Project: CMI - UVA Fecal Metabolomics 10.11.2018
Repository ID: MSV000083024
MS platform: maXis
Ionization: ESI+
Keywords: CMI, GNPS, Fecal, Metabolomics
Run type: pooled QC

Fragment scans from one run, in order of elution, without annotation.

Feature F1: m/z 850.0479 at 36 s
850.0540 10
809.0100 21
808.0031 100
675.9737 11
319.9393 7
317.9359 8
250.9088 7
248.9138 8
245.9384 15
228.9089 21
227.9245 23
226.9187 9
212.9151 11
182.9706 7

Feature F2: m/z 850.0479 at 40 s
850.0416 6
809.0102 14
808.0023 100
675.9818 14
655.9785 10
543.9619 9
339.9456 6
248.9177 9
246.9223 5
245.9365 12
244.9256 5
227.9227 7
225.9339 5
175.9885 7

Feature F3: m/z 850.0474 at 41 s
850.0498 9
809.0002 14
808.0037 100
675.9921 15
655.9713 6
319.9340 5
248.9149 5
246.9222 9
245.9371 10
236.9613 5
227.9259 10
225.9274 5
212.9124 8
175.9871 5

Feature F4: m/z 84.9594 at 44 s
84.9589 100
84.0804 28
84.0454 9

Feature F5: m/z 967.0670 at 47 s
924.0429 7
923.0299 20
922.0111 100
811.1265 7
554.7464 6
451.9520 7
321.9393 8
320.9172 8
236.9566 6
236.8530 6
229.9200 10
228.9094 8
227.9234 6
175.9971 8

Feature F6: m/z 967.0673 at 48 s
923.0071 14
922.0038 100
677.9598 12
547.9501 9
450.9406 10
431.9382 11
380.9716 11
372.8388 9
303.1196 11
295.9326 9
293.2393 12
229.9216 18
181.0904 10
175.9919 9

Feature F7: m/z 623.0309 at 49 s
623.0309 86
540.0027 61
455.9903 44
331.9534 36
309.9528 42
289.9439 37
287.9508 35
269.9378 41
247.9324 87
246.9182 37
245.9364 71
228.9125 38
227.9249 100
212.9118 57

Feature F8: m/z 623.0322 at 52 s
623.0289 100
477.9906 23
413.9759 24
393.9737 47
290.9339 24
287.9518 29
269.9365 21
266.9261 28
247.9345 36
245.9370 74
229.9227 23
227.9250 28
225.9328 50
125.9916 36

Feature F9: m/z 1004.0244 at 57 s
946.0090 12
945.0057 14
943.9841 100
837.3460 9
818.1821 9
790.0090 8
782.5602 8
771.1402 8
717.9148 8
713.3340 8
488.8083 8
210.9123 8
88.1126 10
84.9128 8

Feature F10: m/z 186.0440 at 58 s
169.9682 10
154.0630 8
145.0151 8
144.9529 11
143.9963 23
138.9876 9
130.9420 9
126.0542 10
125.9845 37
97.9679 9
88.9322 12
86.9377 9
84.9592 100
84.9264 10

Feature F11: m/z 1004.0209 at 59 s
945.0029 28
943.9953 100
659.2001 10
519.5103 8
483.3440 9
428.4506 14
419.0262 9
417.8188 9
374.9562 10
328.9076 9
327.9778 10
248.9113 8
206.9067 10
135.0043 17

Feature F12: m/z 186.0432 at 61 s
168.9194 7
163.0278 15
161.9683 7
159.0106 9
141.9808 6
132.9693 6
117.9763 6
102.9712 11
98.9721 7
97.0468 8
97.0221 10
85.0648 6
84.9587 100
83.0508 8

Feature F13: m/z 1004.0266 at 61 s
944.9716 19
944.5540 7
943.9924 100
922.0178 22
769.9667 8
653.5253 8
553.0049 9
528.7869 7
490.7174 10
281.0193 7
226.9714 6
149.0395 7
88.0493 8
86.0981 14

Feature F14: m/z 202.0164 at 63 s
191.0203 19
181.9456 19
159.9704 100
146.9425 19
145.0166 19
141.9596 63
137.9640 17
136.9487 44
118.9412 62
109.0622 23
103.0925 18
98.0120 21
97.9668 27
84.9565 45

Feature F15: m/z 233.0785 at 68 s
233.0762 100
194.0397 10
183.9685 9
177.0389 9
172.9863 9
167.9648 9
163.0279 10
158.0244 9
149.0118 17
144.9613 14
125.9876 11
105.0352 9
102.9704 10
84.9600 24

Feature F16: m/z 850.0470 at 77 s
850.0480 10
809.0068 26
808.0028 100
676.9971 6
675.9741 21
651.3480 6
543.9715 10
431.9500 6
299.9286 7
247.9309 7
245.9363 13
228.9106 11
227.9269 12
210.9237 6

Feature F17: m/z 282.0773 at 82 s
282.0792 100
238.0852 53
230.8787 21
210.0904 50
210.0541 24
194.0637 46
191.9324 21
183.0636 36
182.0614 60
174.9963 19
165.1278 21
160.9911 36
132.9581 36
115.0367 21

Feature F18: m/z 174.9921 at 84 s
167.0270 15
165.0054 38
149.0106 20
147.0474 15
141.0514 14
132.9919 15
131.0021 27
128.9842 24
115.0300 21
112.9903 29
105.0331 32
97.0271 26
86.9754 14
84.9597 100

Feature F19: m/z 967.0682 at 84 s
923.0090 41
922.0065 100
799.7612 9
752.3177 9
745.8286 15
743.4506 9
520.8305 11
378.9837 9
311.9746 9
254.9674 9
250.9079 9
248.9985 11
185.9491 10
175.9916 8

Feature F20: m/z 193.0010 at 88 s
193.0050 98
183.0181 53
174.9936 63
165.0378 33
165.0034 58
164.9875 30
150.0756 35
149.0113 38
148.9890 50
138.0647 34
121.0282 37
120.0895 32
90.9475 87
84.9590 100

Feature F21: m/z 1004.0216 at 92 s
944.9836 19
943.9885 100
769.7400 11
590.9282 9
407.0411 9
299.9212 9
259.9251 10
245.8476 9
233.0760 9
229.9734 8
115.0351 10
84.9611 10
84.9110 11
84.0803 10

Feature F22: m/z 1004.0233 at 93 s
945.0104 14
943.9920 100
922.0036 11
881.9904 11
693.4056 9
603.9147 6
562.7786 9
554.9299 7
510.6870 6
339.9339 7
299.9325 6
129.1666 7
84.9602 13
84.0790 7

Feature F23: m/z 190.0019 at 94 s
181.0375 23
172.0813 10
163.0291 30
162.9717 14
162.0092 14
161.0159 10
145.0173 27
123.0139 12
120.9811 9
119.9568 10
118.0818 10
102.9728 10
86.9917 10
84.9595 100

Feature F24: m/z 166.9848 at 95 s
149.0159 7
143.9975 7
143.0011 5
127.0409 10
125.9890 7
125.0675 6
123.0815 8
121.9727 6
120.9809 7
120.0831 8
102.9671 5
102.9305 7
84.9596 100
82.9776 6

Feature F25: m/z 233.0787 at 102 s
233.0812 100
224.0340 15
223.0540 12
209.0316 18
206.9964 20
184.0628 16
183.0153 17
163.0273 40
163.0055 13
146.9934 17
144.9947 14
125.9861 33
102.9692 17
84.9598 61

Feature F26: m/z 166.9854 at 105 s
149.0214 9
143.9922 5
126.0594 7
105.0326 33
102.9656 8
93.0683 8
84.9587 100
82.9838 11

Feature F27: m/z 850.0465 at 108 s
850.0474 11
810.0263 3
809.0016 20
808.0020 100
675.9832 10
635.9595 3
583.9760 3
543.9579 3
248.9171 2
245.9347 3
226.9132 2
212.9130 3
173.9995 2
165.9633 2

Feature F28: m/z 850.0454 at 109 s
850.0483 11
808.9965 14
808.0010 100
695.9664 8
675.9833 16
563.9622 10
451.9497 6
411.9369 9
247.9347 18
246.9202 21
245.9314 9
227.9264 11
175.9880 19
149.9476 6

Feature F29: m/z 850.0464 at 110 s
850.0507 12
809.0041 21
807.9992 100
675.9875 7
563.9636 7
543.9463 4
258.9569 4
245.9350 9
229.9204 4
228.9122 5
227.9231 12
225.9299 4
175.9890 6
165.9454 5

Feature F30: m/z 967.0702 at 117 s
923.0099 28
922.0132 100
664.3419 7
639.7451 9
593.3373 9
565.9562 8
456.9569 9
454.1510 8
431.9378 8
414.4717 9
373.0228 9
250.9153 17
247.9300 19
229.9212 15

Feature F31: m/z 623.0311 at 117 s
623.0270 100
540.0090 53
477.9838 27
475.9991 57
455.9974 27
413.9753 36
411.9881 30
353.9533 35
267.9436 47
247.9306 42
246.9167 32
245.9368 88
227.9238 92
212.9185 35

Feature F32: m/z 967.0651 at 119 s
963.9720 11
923.9966 14
923.0145 27
922.0143 100
789.9911 17
691.8990 11
654.8038 11
548.9642 11
403.9709 14
268.9166 10
259.9400 13
250.9034 10
175.9889 11
167.9379 9

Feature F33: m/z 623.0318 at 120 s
623.0333 88
540.0110 55
477.9924 49
455.9918 41
413.9725 100
393.9778 47
331.9671 52
311.9439 75
268.9177 45
267.9470 75
246.9217 49
245.9405 74
228.9106 47
227.9275 40

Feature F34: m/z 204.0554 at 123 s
181.0376 10
176.9825 7
163.0275 15
161.0163 7
159.9693 6
145.0164 20
144.9915 6
142.9971 9
133.0333 9
126.0584 7
118.9441 7
116.9625 6
102.9317 6
84.9597 100

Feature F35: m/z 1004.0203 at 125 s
945.0206 16
943.9917 100
922.0093 20
707.2519 15
657.9747 11
637.2981 11
585.8111 13
584.1333 12
543.3211 12
507.9203 17
501.4587 13
349.8136 15
313.0335 12
233.0466 12

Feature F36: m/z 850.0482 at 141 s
850.0501 6
808.9987 13
808.0029 100
789.9875 7
563.9669 8
543.9559 4
339.9364 5
246.9243 9
245.9386 6
227.9234 11
225.9299 4
212.9149 5
176.9592 4
165.9446 5

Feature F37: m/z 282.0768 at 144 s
282.0774 100
243.0386 2
239.0928 5
238.0871 45
222.0573 4
211.0923 2
210.0898 19
210.0555 20
195.0639 3
194.0586 8
183.0639 6
182.0594 50
167.0707 3
154.0653 3

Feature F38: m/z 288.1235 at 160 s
288.1266 65
270.1121 18
257.1002 21
256.0976 76
238.0850 55
214.0895 15
213.1117 24
212.1062 100
210.0894 41
210.0550 48
194.0592 21
183.0587 17
182.0589 72
156.0800 19

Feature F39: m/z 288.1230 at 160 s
288.1197 50
270.1133 41
256.0988 47
238.0878 44
214.0840 12
213.1176 15
212.1061 100
210.0886 29
198.0922 13
184.0773 9
183.0648 10
182.0594 23
162.9775 8
156.0800 18

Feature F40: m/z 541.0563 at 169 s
273.0291 6
272.0355 11
271.0323 100
158.0085 3
157.0137 5
156.0115 80
116.0274 6
108.0442 20
92.0493 13

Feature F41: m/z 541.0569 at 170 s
273.0304 7
272.0351 14
271.0324 100
158.0090 3
157.0137 5
156.0116 74
116.0276 5
108.0444 17
92.0491 14

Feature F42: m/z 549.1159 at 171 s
281.0871 4
280.0952 14
279.0920 100
213.1137 3
205.0497 3
204.0443 20
186.0339 11
156.0115 16
124.0864 22
108.0446 3
92.0491 3

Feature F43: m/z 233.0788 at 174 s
233.0814 100
211.0113 10
194.0151 16
190.0686 17
182.0086 15
180.0518 12
177.0120 10
160.9876 13
143.9943 9
133.9312 21
123.0764 10
99.9786 10
84.9579 39
79.0553 11

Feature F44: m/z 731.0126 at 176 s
626.9896 30
625.9932 11
624.9924 48
377.0000 26
360.9861 10
358.9892 36
340.9785 21
324.9654 12
322.9672 28
287.0199 34
286.0222 16
285.0224 100
156.0116 62
108.0441 13

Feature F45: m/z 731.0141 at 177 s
627.9913 9
626.9886 32
625.9946 8
624.9941 53
376.9984 14
358.9882 20
340.9768 9
324.9676 8
322.9659 18
287.0194 37
286.0248 11
285.0216 100
156.0123 41
108.0441 19

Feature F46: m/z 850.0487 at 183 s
809.0058 22
808.0023 100
675.9822 19
564.9659 6
431.9538 6
319.9358 6
308.9755 5
299.9278 9
245.9389 21
236.9587 7
227.9269 12
226.9147 6
175.9885 12
165.9445 7

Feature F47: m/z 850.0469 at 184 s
850.0502 9
809.0103 18
808.0020 100
807.9352 7
676.9841 5
675.9849 12
563.9684 6
249.9002 6
243.9363 6
236.9643 6
229.9222 6
228.9082 8
227.9244 14
180.9785 5

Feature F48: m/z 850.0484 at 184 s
809.0125 16
808.0030 100
693.9932 4
675.9770 9
563.9567 7
543.9672 7
523.9592 5
319.9333 6
299.9240 7
245.9360 7
234.9669 4
228.9126 7
227.9272 10
212.9139 4

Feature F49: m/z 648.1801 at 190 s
385.0490 3
338.1072 14
337.1050 87
336.0702 6
335.0625 65
334.9819 2
334.0659 44
333.0622 100
333.0024 2
311.0857 5
156.0104 2

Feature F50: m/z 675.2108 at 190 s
387.0508 5
368.1171 5
367.1606 8
367.0552 5
366.1376 12
366.0945 9
365.1361 100
349.0305 5
335.0536 4
334.0686 5
333.0639 31
332.9869 4
312.0858 5
311.0775 6

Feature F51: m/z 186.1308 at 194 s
181.1276 25
176.9971 16
165.0653 12
164.1129 13
163.1158 100
159.9667 13
145.1050 59
140.1433 13
134.0207 14
127.0920 14
99.0624 12
94.0998 12
85.0450 12
75.0275 14

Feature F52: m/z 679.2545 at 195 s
597.9120 8
596.0122 9
384.0938 9
366.0981 22
365.1404 62
365.1017 10
360.1278 8
338.1087 9
337.1085 100
259.0111 8
197.0094 8
178.9993 9
115.0348 10
113.0202 9

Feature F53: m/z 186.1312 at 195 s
181.1283 18
165.1073 12
163.1174 100
163.0032 12
161.0989 12
157.0128 12
155.0465 12
146.9628 12
145.1059 34
139.1107 21
133.9732 12
133.0328 12
111.0735 14
84.9603 39

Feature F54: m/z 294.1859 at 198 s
294.1896 100
249.1231 13
231.1209 15
215.0825 24
205.1028 15
203.0837 14
189.0694 13
182.9928 14
178.0790 18
161.1375 12
155.0513 11
123.0836 12
115.0565 11
89.0626 13

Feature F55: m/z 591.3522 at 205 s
280.1947 2
279.1938 21
278.1915 100
233.1326 11
218.1098 3
205.1002 5
204.0927 3
191.0882 8
178.0764 4
155.0854 3
117.0696 5
105.0686 3
91.0540 6

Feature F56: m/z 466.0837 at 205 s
406.4912 28
373.1173 34
341.9903 33
310.0885 34
247.0617 30
228.1270 34
157.0223 33
156.0772 94
156.0133 29
155.0714 100
154.0605 86
150.9902 32
137.0068 28
108.0442 56

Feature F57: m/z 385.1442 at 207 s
385.1436 73
349.0099 11
262.0666 20
214.0971 58
204.0488 18
200.1165 35
198.1009 100
197.0963 12
196.0983 11
191.9764 11
184.0836 10
139.0099 11
117.0048 11
84.0796 11

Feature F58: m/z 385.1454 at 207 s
385.1461 100
377.9390 17
374.0912 18
357.1006 15
339.1573 16
328.9864 17
214.0963 37
200.1228 56
199.1079 15
198.1048 70
188.9985 13
135.0849 13
129.0222 15
117.0411 19

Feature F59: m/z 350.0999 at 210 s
350.1025 100
331.2306 9
314.1032 6
312.0507 7
302.1082 10
271.0765 9
270.0874 10
234.8961 6
219.9875 5
213.0593 10
174.9569 6
166.9294 6
156.0808 6
117.9981 7

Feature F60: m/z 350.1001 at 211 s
350.0979 100
313.0265 15
298.0160 15
255.1016 15
251.9306 13
240.9024 14
232.9587 15
230.8831 18
198.0127 15
180.8985 15
176.0940 16
157.0527 21
116.9975 16
105.0327 22

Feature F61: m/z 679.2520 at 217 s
425.4982 6
371.0446 6
366.1368 17
365.1346 100
357.7329 6
338.1104 10
338.0846 7
337.9699 6
337.1074 54
240.9133 6
209.0882 6
182.9761 7
179.1056 8
149.0602 7

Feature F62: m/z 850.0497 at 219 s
850.0554 7
845.4623 5
809.0004 7
807.9969 100
695.9912 5
677.9899 5
675.9960 13
337.1101 6
246.9206 15
245.9411 10
227.9253 9
194.9399 6
185.9474 6
183.9492 7

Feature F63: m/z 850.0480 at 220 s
850.0509 20
809.0118 26
808.0023 100
675.9789 22
543.9503 7
451.9573 15
288.0033 7
246.9216 11
245.9343 7
244.9220 8
243.9440 6
227.9252 14
185.9470 9
165.9410 9

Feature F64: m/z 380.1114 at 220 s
380.1104 100
348.0146 8
304.9505 13
295.9948 10
286.9274 9
285.2410 10
281.0381 10
255.0617 9
252.9781 10
245.0299 12
209.9656 9
203.0346 9
180.0655 8
119.9602 9

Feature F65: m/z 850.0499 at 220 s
850.0569 9
808.9990 14
808.0043 100
807.9216 9
693.9890 12
675.9761 20
431.9508 7
319.9355 7
299.9252 11
245.9347 22
232.9224 8
227.9271 10
212.9188 7
151.0105 7

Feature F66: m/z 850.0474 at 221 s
850.0421 17
809.0020 33
808.0035 100
675.9883 12
655.9865 5
431.9506 7
319.9305 5
248.9142 5
247.9298 3
246.9228 5
245.9324 6
227.9266 11
185.9460 8
160.9902 4

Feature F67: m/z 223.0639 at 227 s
223.0621 58
210.9653 17
210.0107 20
209.0130 73
207.0310 100
194.9967 17
193.9871 15
192.9355 16
192.0048 21
191.0002 88
178.9703 22
145.0499 19
133.0119 22
97.0618 15

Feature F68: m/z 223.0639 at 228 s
223.0620 67
215.0199 17
211.0063 16
210.0150 32
209.0108 100
207.0760 18
207.0349 65
196.9746 17
194.0901 17
192.0005 43
191.0003 52
133.0131 19
131.9698 14
105.0320 66

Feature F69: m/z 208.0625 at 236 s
208.0637 67
206.0611 17
198.0521 8
197.0517 17
186.1103 9
185.1171 13
184.1107 100
168.9864 8
165.0332 8
130.9890 9
113.9717 8
106.9938 11
106.0409 11
84.9595 9

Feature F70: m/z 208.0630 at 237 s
208.0618 54
206.0601 7
197.0556 21
197.0318 11
194.0918 8
185.1190 17
184.9868 9
184.1121 100
172.9519 7
166.9788 7
149.0598 28
135.0777 8
105.0342 39
104.9838 7

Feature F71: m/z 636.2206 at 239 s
540.0844 4
500.0537 4
455.0056 5
429.0275 5
412.9458 5
393.9637 4
323.1102 33
322.1058 100
321.0923 6
320.0929 11
319.9584 5
262.9620 4
173.0590 4
141.9913 4

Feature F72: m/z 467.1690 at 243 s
403.1274 9
381.1216 8
351.1768 8
300.0660 8
271.1316 7
264.9371 11
256.9173 8
247.1402 8
246.0865 25
245.0778 100
239.1295 7
235.9745 7
164.9901 7
132.9060 8

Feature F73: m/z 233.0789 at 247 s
233.0821 100
215.0204 12
211.0187 7
210.9559 8
207.0975 7
197.0858 7
191.0726 8
185.0020 7
117.0036 8
105.0346 8
99.9880 7
97.0622 6
84.9583 14
82.9789 7

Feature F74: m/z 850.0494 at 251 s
850.0563 6
809.0080 36
808.0020 100
675.9789 14
543.9634 7
503.9686 11
339.9394 6
320.9200 6
245.9346 11
228.9146 8
215.9680 6
211.0593 6
173.9964 7
168.0434 7

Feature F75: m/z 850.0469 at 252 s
850.0535 12
809.9993 7
809.0131 12
808.0001 100
675.9985 11
471.9521 6
346.0272 6
273.9644 7
248.9178 7
246.9242 8
245.9371 15
227.9251 11
212.9187 12
155.0017 8

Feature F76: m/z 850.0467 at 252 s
850.0554 8
809.0107 21
808.0023 100
675.9605 4
656.9701 4
583.9749 7
471.9864 4
451.9567 8
431.9481 4
248.9122 5
245.9376 13
227.9294 8
176.9585 4
175.9874 8

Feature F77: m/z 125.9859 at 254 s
110.9773 27
97.0558 9
88.0224 15
85.9433 11
84.9596 100
84.0478 14
82.0638 17

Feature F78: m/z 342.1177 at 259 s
342.1199 70
334.0952 11
333.1093 28
328.1025 13
327.0834 11
316.0822 29
298.0751 20
280.0659 18
269.0963 18
268.0965 100
212.1066 35
184.1123 62
163.0763 17
105.0333 8

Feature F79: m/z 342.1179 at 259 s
342.1180 100
334.0935 27
333.1121 34
316.0844 31
298.0714 30
280.0659 21
269.0963 17
268.0981 98
213.1104 12
212.1052 44
184.1120 59
182.0973 10
163.0757 36
105.0317 12

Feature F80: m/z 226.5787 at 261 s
215.0714 42
213.0663 17
212.1117 56
209.1123 18
209.0624 21
208.0525 22
204.0612 44
167.1095 19
167.0707 17
154.0689 17
143.9969 18
115.0329 18
109.0639 23
84.9584 100

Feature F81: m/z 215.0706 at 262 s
190.1234 24
190.0890 44
188.1065 33
184.1122 16
172.1112 23
171.1065 34
162.0921 100
162.0504 14
160.0722 30
144.0821 20
128.9841 13
117.0560 17
105.0344 13
103.0074 13

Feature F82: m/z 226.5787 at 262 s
225.0708 30
224.0739 43
215.0667 58
212.1042 42
210.0595 30
204.0662 34
192.0052 32
185.1104 45
184.1127 100
168.1160 25
149.0622 54
109.0973 25
99.9688 25
84.9580 52

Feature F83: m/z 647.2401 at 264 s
337.1086 19
336.1220 100
335.1039 4
334.1045 40

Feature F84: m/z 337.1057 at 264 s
337.1091 100
335.1081 6
332.1592 1
315.7874 1
308.0906 2
307.0786 1
283.0869 1
277.1384 1
241.8271 1
221.1233 1
204.0233 1
197.0472 1
155.0758 1
77.0377 1

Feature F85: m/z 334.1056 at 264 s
334.1053 42
319.9853 3
316.0852 4
256.0882 3
249.9668 3
218.8694 3
212.1046 6
149.0598 100
149.0264 3
131.0053 4
130.1319 3
105.0337 45
99.1198 4
89.0596 6

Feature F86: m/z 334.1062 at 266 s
334.1070 41
268.0982 5
223.0610 4
212.1080 4
203.1238 4
186.9787 3
179.0041 3
167.0538 3
150.0630 17
149.0597 100
130.0517 3
106.0361 4
105.0340 14
103.9894 3

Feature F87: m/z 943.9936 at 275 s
943.9948 100
811.9703 11
752.2698 17
704.7146 11
509.9662 14
509.1714 11
492.3802 12
491.0351 11
413.4095 14
408.0427 13
364.4197 14
242.8289 21
189.0447 11
126.0563 12

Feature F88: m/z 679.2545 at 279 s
600.0131 14
526.8029 17
517.3062 13
450.9966 13
386.3664 17
367.1861 14
366.1385 43
365.1326 93
337.1088 100
288.2415 13
286.8897 15
244.9395 16
145.0260 15
141.0005 13

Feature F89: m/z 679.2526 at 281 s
635.0172 11
585.0730 12
554.0712 11
537.9754 10
472.8929 10
389.0490 11
367.1433 11
366.1421 18
365.1365 100
338.1115 23
337.1026 65
324.9659 10
184.0723 10
176.1334 11

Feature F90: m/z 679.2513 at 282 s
612.9477 8
607.9811 6
578.4468 7
538.9528 8
524.5146 7
481.5016 8
440.8746 6
399.4137 7
371.9907 6
366.1382 28
365.1375 100
338.1052 11
337.1001 32
86.0955 7

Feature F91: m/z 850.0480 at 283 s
833.5718 5
810.0057 11
809.0029 13
808.0000 100
807.8804 6
655.9707 7
654.4604 6
431.2344 6
245.9351 10
227.9300 8
212.9152 7
175.9855 7
155.9822 5
149.9500 5
